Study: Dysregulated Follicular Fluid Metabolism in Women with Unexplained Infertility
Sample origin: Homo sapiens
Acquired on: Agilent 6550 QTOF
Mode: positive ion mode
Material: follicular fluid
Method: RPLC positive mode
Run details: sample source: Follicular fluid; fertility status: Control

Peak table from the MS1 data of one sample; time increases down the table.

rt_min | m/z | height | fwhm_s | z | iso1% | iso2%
7.27 | 385.293 | 2.8e3 | 26 | - | - | -
7.27 | 319.083 | 2.6e3 | 29 | - | - | -
7.27 | 389.265 | 2.1e3 | 26 | - | - | -
7.27 | 232.205 | 2.1e3 | 29 | - | - | -
7.27 | 469.247 | 1.9e3 | 16 | - | - | -
7.27 | 314.171 | 1.7e3 | 22 | - | - | -
7.33 | 454.348 | 4.3e3 | 29 | - | - | -
7.33 | 514.342 | 2.3e3 | 26 | - | - | -
7.33 | 285.255 | 2.2e3 | 20 | - | - | -
7.38 | 311.230 | 6.0e3 | 87 | - | - | -
7.38 | 304.282 | 3.1e3 | 52 | - | - | -
7.38 | 163.074 | 2.1e3 | 41 | - | - | -
7.43 | 733.459 | 8.0e3 | 30 | 1 | 48 | -
7.43 | 388.302 | 6.5e3 | 58 | 1 | 28 | -
7.43 | 421.258 | 4.4e3 | 13 | - | - | -
7.43 | 451.279 | 2.7e3 | 57 | - | - | -
7.43 | 626.348 | 2.0e3 | 13 | - | - | -
7.43 | 648.330 | 1.9e3 | 16 | - | - | -
7.50 | 464.367 | 8.3e3 | 37 | 1 | 35 | -
7.50 | 476.261 | 6.6e3 | 63 | 1 | 37 | -
7.50 | 466.349 | 6.2e3 | 34 | 1 | 33 | -
7.50 | 495.377 | 5.9e3 | 30 | 1 | 37 | -
7.50 | 359.295 | 5.3e3 | 30 | - | - | -
7.50 | 494.380 | 4.7e3 | 44 | - | - | -
7.50 | 469.302 | 4.0e3 | 31 | - | - | -
7.50 | 361.232 | 3.9e3 | 60 | - | - | -
7.50 | 488.269 | 3.9e3 | 23 | - | - | -
7.50 | 379.246 | 3.7e3 | 16 | - | - | -
7.50 | 494.282 | 3.5e3 | 27 | - | - | -
7.50 | 464.280 | 3.4e3 | 38 | - | - | -
7.50 | 328.235 | 3.3e3 | 41 | - | - | -
7.50 | 111.116 | 2.7e3 | 31 | - | - | -
7.50 | 416.250 | 2.5e3 | 34 | - | - | -
7.50 | 332.312 | 2.3e3 | 36 | - | - | -
7.50 | 284.126 | 2.2e3 | 17 | - | - | -
7.50 | 291.228 | 2.1e3 | 30 | - | - | -
7.50 | 458.162 | 2.1e3 | 27 | - | - | -
7.54 | 327.229 | 7.8e3 | 37 | - | - | -
7.54 | 309.204 | 7.8e3 | 38 | - | - | -
7.54 | 283.240 | 7.5e3 | 44 | 1 | 25 | -
7.54 | 332.276 | 7.0e3 | 35 | - | - | -
7.54 | 331.260 | 6.0e3 | 21 | - | - | -
7.54 | 444.248 | 5.8e3 | 30 | - | - | -
7.54 | 179.142 | 5.3e3 | 64 | - | - | -
7.54 | 459.271 | 5.1e3 | 38 | - | - | -
7.54 | 291.251 | 3.8e3 | 35 | - | - | -
7.54 | 145.965 | 3.2e3 | 258 | - | - | -
7.54 | 388.206 | 2.2e3 | 26 | - | - | -
7.54 | 127.978 | 1.8e3 | 36 | - | - | -
7.54 | 151.076 | 1.7e3 | 20 | - | - | -
7.60 | 453.295 | 9.0e3 | 73 | - | - | -
7.60 | 457.274 | 6.2e3 | 32 | - | - | -
7.60 | 452.319 | 5.0e3 | 32 | - | - | -
7.60 | 542.803 | 5.0e3 | 13 | - | - | -
7.60 | 480.351 | 4.8e3 | 25 | - | - | -
7.60 | 336.308 | 4.7e3 | 31 | - | - | -
7.60 | 540.326 | 4.4e3 | 13 | - | - | -
7.60 | 532.322 | 2.8e3 | 17 | - | - | -
7.60 | 388.184 | 2.7e3 | 61 | - | - | -
7.60 | 385.233 | 2.2e3 | 14 | - | - | -
7.60 | 505.273 | 2.2e3 | 24 | - | - | -
7.60 | 269.246 | 2.1e3 | 17 | - | - | -
7.67 | 165.126 | 6.4e3 | 68 | - | - | -
7.67 | 193.158 | 4.7e3 | 61 | - | - | -
7.67 | 534.310 | 3.4e3 | 75 | - | - | -
7.67 | 223.095 | 3.1e3 | 57 | - | - | -
7.67 | 203.178 | 3.0e3 | 117 | - | - | -
7.67 | 239.198 | 2.9e3 | 42 | - | - | -
7.67 | 199.167 | 2.9e3 | 35 | - | - | -
7.67 | 139.987 | 2.3e3 | 61 | - | - | -
7.67 | 267.190 | 2.1e3 | 18 | - | - | -
7.71 | 293.174 | 8.3e3 | 40 | - | - | -
7.71 | 315.156 | 7.8e3 | 22 | - | - | -
7.71 | 339.235 | 6.2e3 | 22 | - | - | -
7.71 | 259.167 | 4.0e3 | 50 | - | - | -
7.71 | 395.360 | 3.9e3 | 32 | - | - | -
7.71 | 465.282 | 3.6e3 | 25 | - | - | -
7.71 | 375.269 | 2.7e3 | 30 | - | - | -
7.71 | 373.232 | 2.5e3 | 32 | - | - | -
7.71 | 408.307 | 2.4e3 | 32 | - | - | -
7.71 | 418.325 | 2.3e3 | 25 | - | - | -
7.78 | 293.207 | 8.9e3 | 58 | 1 | 22 | -
7.78 | 335.277 | 7.6e3 | 29 | - | - | -
7.78 | 562.340 | 7.4e3 | 18 | - | - | -
7.78 | 564.816 | 7.2e3 | 18 | - | - | -
7.78 | 131.929 | 5.8e3 | 404 | - | - | -
7.78 | 280.261 | 5.7e3 | 46 | - | - | -
7.78 | 423.271 | 5.1e3 | 14 | - | - | -
7.78 | 380.334 | 4.7e3 | 33 | - | - | -
7.78 | 490.349 | 4.2e3 | 68 | - | - | -
7.78 | 428.281 | 4.2e3 | 72 | - | - | -
7.78 | 221.188 | 4.0e3 | 61 | - | - | -
7.78 | 383.204 | 3.1e3 | 25 | - | - | -
7.78 | 446.342 | 3.0e3 | 22 | - | - | -
7.78 | 325.142 | 3.0e3 | 28 | - | - | -
7.78 | 467.274 | 2.9e3 | 44 | - | - | -
7.78 | 447.203 | 2.7e3 | 26 | - | - | -
7.78 | 380.300 | 2.6e3 | 60 | - | - | -
7.78 | 162.112 | 2.4e3 | 51 | - | - | -
7.78 | 133.926 | 2.3e3 | 62 | - | - | -
